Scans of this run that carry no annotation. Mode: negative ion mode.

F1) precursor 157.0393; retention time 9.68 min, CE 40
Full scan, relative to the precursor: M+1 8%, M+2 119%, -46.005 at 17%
{"data": [[56.113, 0.98], [59.968, 1.00]]}

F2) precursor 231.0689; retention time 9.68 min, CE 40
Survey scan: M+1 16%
{"data": [[91.012, 0.07], [189.954, 0.07], [201.072, 1.00], [202.079, 0.68], [203.087, 0.29], [231.071, 0.16]]}

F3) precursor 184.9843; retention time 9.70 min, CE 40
{"data": [[82.900, 0.51], [91.734, 0.52], [118.993, 1.00], [184.985, 0.79]]}

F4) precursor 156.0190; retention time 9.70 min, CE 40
{"data": [[62.011, 0.20], [114.065, 0.23], [123.950, 0.23], [156.020, 1.00]]}

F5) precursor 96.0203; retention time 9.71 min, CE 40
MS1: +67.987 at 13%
{"data": [[63.382, 0.02], [90.835, 0.02], [93.994, 0.02], [96.020, 1.00]]}

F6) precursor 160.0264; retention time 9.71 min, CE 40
{"data": [[66.010, 0.20], [108.032, 0.07], [117.021, 0.04], [118.016, 0.15], [133.027, 1.00]]}

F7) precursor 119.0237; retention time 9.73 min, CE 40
{"data": [[65.015, 0.08], [66.010, 1.00], [92.013, 0.28], [93.021, 0.23]]}

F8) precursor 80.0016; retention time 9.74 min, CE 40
{"data": [[55.359, 0.02], [64.192, 0.02], [64.609, 0.02], [65.290, 0.02], [68.935, 0.02], [78.177, 0.02], [80.002, 1.00]]}

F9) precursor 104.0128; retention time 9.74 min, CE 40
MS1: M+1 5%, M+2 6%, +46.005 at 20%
{"data": [[50.465, 0.04], [60.559, 0.04], [61.968, 0.04], [63.897, 0.04], [71.155, 0.04], [71.208, 0.04], [85.860, 0.04], [100.267, 0.04], [104.013, 1.00]]}

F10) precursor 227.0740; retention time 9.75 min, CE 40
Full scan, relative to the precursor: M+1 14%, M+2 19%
{"data": [[71.910, 0.61], [84.113, 0.58], [120.899, 0.75], [137.931, 0.61], [155.102, 0.58], [202.079, 1.00]]}

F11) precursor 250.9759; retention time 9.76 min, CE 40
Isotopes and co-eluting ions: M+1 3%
{"data": [[61.862, 0.44], [62.827, 0.45], [63.836, 0.45], [95.666, 0.47], [158.269, 0.45], [201.071, 1.00], [202.080, 0.68]]}

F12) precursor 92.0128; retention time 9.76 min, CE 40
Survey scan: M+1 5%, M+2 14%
{"data": [[50.589, 0.87], [53.374, 0.96], [62.317, 1.00], [74.603, 0.93]]}

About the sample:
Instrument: Thermo Orbitrap Exploris 120
Run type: pooled QC
Run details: material: Colon; chromatography: HILIC; Premier ZHILIC column (2.1 × 100 mm, 1.7 μm)
Data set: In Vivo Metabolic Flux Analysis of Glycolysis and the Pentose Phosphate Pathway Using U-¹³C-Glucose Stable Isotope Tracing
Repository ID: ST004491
